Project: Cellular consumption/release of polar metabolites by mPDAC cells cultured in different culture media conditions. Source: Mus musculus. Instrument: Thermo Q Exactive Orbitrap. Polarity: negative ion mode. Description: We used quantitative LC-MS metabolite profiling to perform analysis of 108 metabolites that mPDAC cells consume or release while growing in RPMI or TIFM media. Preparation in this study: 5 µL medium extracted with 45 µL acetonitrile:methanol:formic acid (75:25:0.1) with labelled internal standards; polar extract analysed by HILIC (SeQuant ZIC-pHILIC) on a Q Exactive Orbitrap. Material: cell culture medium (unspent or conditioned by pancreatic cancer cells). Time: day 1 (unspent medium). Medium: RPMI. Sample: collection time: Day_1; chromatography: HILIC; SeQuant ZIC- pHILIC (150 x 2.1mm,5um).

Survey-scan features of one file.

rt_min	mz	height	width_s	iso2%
9.16	85.250	5.4e4	18	-
9.16	85.174	5.0e4	14	-
9.16	638.233	4.5e4	11	-
9.16	159.546	4.5e4	12	-
9.16	166.988	4.3e4	11	-
9.16	165.602	4.1e4	63	-
9.16	73.602	3.3e4	14	-
9.18	212.841	8.8e4	18	-
9.18	662.395	8.6e4	21	-
9.18	350.360	8.0e4	24	-
9.18	159.598	7.7e4	13	-
9.18	121.984	7.7e4	19	-
9.18	220.015	7.1e4	18	-
9.18	211.734	6.0e4	11	-
9.18	104.413	6.0e4	24	-
9.18	264.921	5.9e4	26	-
9.18	92.470	5.9e4	24	-
9.18	506.349	5.9e4	14	-
9.18	395.755	5.2e4	9	-
9.18	150.205	5.2e4	8	-
9.18	221.008	5.0e4	18	-
9.18	82.636	4.8e4	24	-
9.18	94.774	4.5e4	28	-
9.18	162.540	4.0e4	12	-
9.18	75.796	3.4e4	7	-
9.18	74.204	3.2e4	14	-
9.20	424.005	1.3e5	7	-
9.20	396.987	1.3e5	12	-
9.20	160.843	1.1e5	18	-
9.20	553.808	1.0e5	7	-
9.20	865.190	8.8e4	12	-
9.20	118.952	8.2e4	21	-
9.20	159.481	7.7e4	22	-
9.20	423.933	6.9e4	39	-
9.20	469.737	6.9e4	21	-
9.20	136.086	6.2e4	23	-
9.20	97.521	5.7e4	25	-
9.20	88.799	5.6e4	18	-
9.20	294.399	5.4e4	20	-
9.20	74.843	5.2e4	20	-
9.20	176.458	4.7e4	20	-
9.20	97.989	4.5e4	24	-
9.20	506.359	4.5e4	11	-
9.20	144.137	4.2e4	63	-
9.20	81.553	4.0e4	27	-
9.20	74.193	3.6e4	18	-
9.20	78.090	3.2e4	20	-
9.22	282.035	2.1e5	12	-
9.22	215.003	2.0e5	13	-
9.22	215.063	1.8e5	9	-
9.22	159.537	1.8e5	12	-
9.22	135.896	1.8e5	21	-
9.22	217.020	1.7e5	9	-
9.22	98.957	1.4e5	14	-
9.22	166.027	1.1e5	12	-
9.22	252.102	9.8e4	8	-
9.22	241.031	8.6e4	9	-
9.22	98.794	8.3e4	11	-
9.22	753.667	8.0e4	15	-
9.22	523.381	7.4e4	22	-
9.22	217.061	7.4e4	13	-
9.22	250.851	6.4e4	33	-
9.22	98.980	6.2e4	10	-
9.22	74.199	5.9e4	17	-
9.22	166.927	5.9e4	17	-
9.22	119.312	5.7e4	34	-
9.22	898.731	5.7e4	12	-
9.22	158.588	5.6e4	18	-
9.22	260.723	5.5e4	12	-
9.22	115.953	5.3e4	9	-
9.22	232.613	5.1e4	28	-
9.22	271.320	5.1e4	18	-
9.22	146.692	5.1e4	26	-
9.22	168.753	4.9e4	11	-
9.22	128.692	4.8e4	30	-
9.22	88.791	4.6e4	17	-
9.22	87.592	4.5e4	21	-
9.22	133.802	4.5e4	23	-
9.22	162.539	4.3e4	59	-
9.22	74.215	3.8e4	19	-
9.24	96.985	1.6e5	8	-
9.24	168.838	8.8e4	11	-
9.24	523.373	7.0e4	21	-
9.24	237.872	5.7e4	23	-
9.24	130.088	5.6e4	66	-
9.24	109.794	5.6e4	8	-
9.24	155.718	5.5e4	23	-
9.24	197.527	5.5e4	26	-
9.24	384.526	5.3e4	12	-
9.24	85.174	4.1e4	11	-
9.24	312.354	4.1e4	49	-
9.24	152.012	3.8e4	14	-
9.26	295.009	1.9e5	31	-
9.26	258.984	1.7e5	14	-
9.26	159.539	1.4e5	23	-
9.26	150.891	1.4e5	27	-
9.26	638.146	1.3e5	14	-
9.26	167.838	1.2e5	11	-
9.26	201.804	9.8e4	17	-
9.26	172.832	9.0e4	11	-
9.26	287.175	7.1e4	22	-
9.26	823.960	6.2e4	12	-
9.26	115.004	5.9e4	6	-
9.26	411.493	5.5e4	30	-
9.26	85.194	5.1e4	9	-
9.26	256.741	5.0e4	20	-
9.26	130.846	4.1e4	18	-
9.26	74.210	4.0e4	9	-
9.28	216.296	6.0e4	24	-
9.28	340.992	5.0e4	9	-
9.28	79.105	4.2e4	27	-
9.30	260.982	2.0e5	9	-
9.30	403.085	1.8e5	26	-
9.30	215.007	1.3e5	8	-
9.30	397.096	1.1e5	18	-
9.30	215.068	1.0e5	19	-
9.30	159.601	5.3e4	51	-
9.30	213.066	5.2e4	27	-
9.30	316.117	5.1e4	11	-
9.30	94.204	5.1e4	9	-
9.30	129.057	4.2e4	32	-
9.30	74.219	3.4e4	25	-
9.32	257.821	1.3e5	12	-
9.32	237.016	6.6e4	11	-
9.32	222.048	6.0e4	20	-
9.32	340.998	5.4e4	8	-
9.32	215.117	5.3e4	28	-
9.32	159.483	4.8e4	28	-
9.32	218.042	4.6e4	31	-
9.32	85.251	3.4e4	26	-
9.34	255.824	1.7e5	8	-
9.34	284.064	9.3e4	21	-
9.34	753.655	4.2e4	8	-
9.34	256.744	3.7e4	13	-
9.34	121.034	3.2e4	8	-
9.34	77.970	2.9e4	7	-
9.34	86.022	2.9e4	16	-
9.36	74.025	1.4e5	9	-
9.36	215.051	1.1e5	21	-
9.36	215.057	9.5e4	19	-
9.36	115.004	5.3e4	7	-
9.36	98.807	4.3e4	7	-
9.36	753.674	4.0e4	14	-
9.36	541.269	2.7e4	9	-
9.38	212.023	1.1e5	12	-
9.38	116.973	6.5e4	22	-
9.38	83.014	5.9e4	11	-
9.38	384.522	3.6e4	21	-
9.38	174.830	3.4e4	11	-
9.40	114.057	6.1e4	34	-
9.40	159.080	5.9e4	13	-
9.40	135.046	5.5e4	49	-
9.40	111.021	4.8e4	11	-
9.40	402.089	3.4e4	15	-
9.40	74.216	2.9e4	13	-
9.40	99.009	2.4e4	6	-
9.42	94.978	1.1e5	12	-
9.42	80.966	3.4e4	8	-
9.44	302.130	6.7e4	11	-
9.44	469.730	4.7e4	27	-
9.44	182.065	4.0e4	11	-
9.44	115.958	3.4e4	12	-
9.44	298.156	3.4e4	8	-
9.44	271.322	2.9e4	8	-
9.46	159.542	1.0e5	31	-
9.46	155.060	4.2e4	13	-
9.46	187.043	3.9e4	24	-
9.48	176.045	9.1e4	14	-
9.48	134.037	7.4e4	14	-
9.48	462.100	6.8e4	21	-
9.48	115.004	6.3e4	15	-
9.48	214.076	4.7e4	9	-
9.48	188.418	3.9e4	36	-
9.48	506.354	3.6e4	9	-
9.48	188.450	3.6e4	8	-
9.48	753.789	3.3e4	9	-
9.48	130.846	3.3e4	35	-
9.48	98.784	2.4e4	8	-
9.50	129.020	1.4e5	25	-
9.50	340.148	1.4e5	15	-
9.50	326.125	7.8e4	13	-
9.50	176.995	3.9e4	19	-
9.50	174.018	3.9e4	8	-
9.50	133.802	2.9e4	13	-
9.50	145.032	2.8e4	11	-
9.52	83.014	8.8e4	8	-
9.52	179.065	7.1e4	11	-
9.52	74.223	4.3e4	18	-
9.52	233.045	4.0e4	16	-
9.52	244.966	3.9e4	14	-
9.52	174.956	3.9e4	15	-
9.53	215.004	1.6e5	7	-
9.53	268.097	1.2e5	13	-
9.53	215.011	1.0e5	12	-
9.53	125.002	8.2e4	7	-
9.53	94.973	6.0e4	7	-
9.53	94.991	4.8e4	11	-
9.53	179.069	4.1e4	16	-
9.53	188.446	3.6e4	7	-
9.53	105.003	2.9e4	13	-
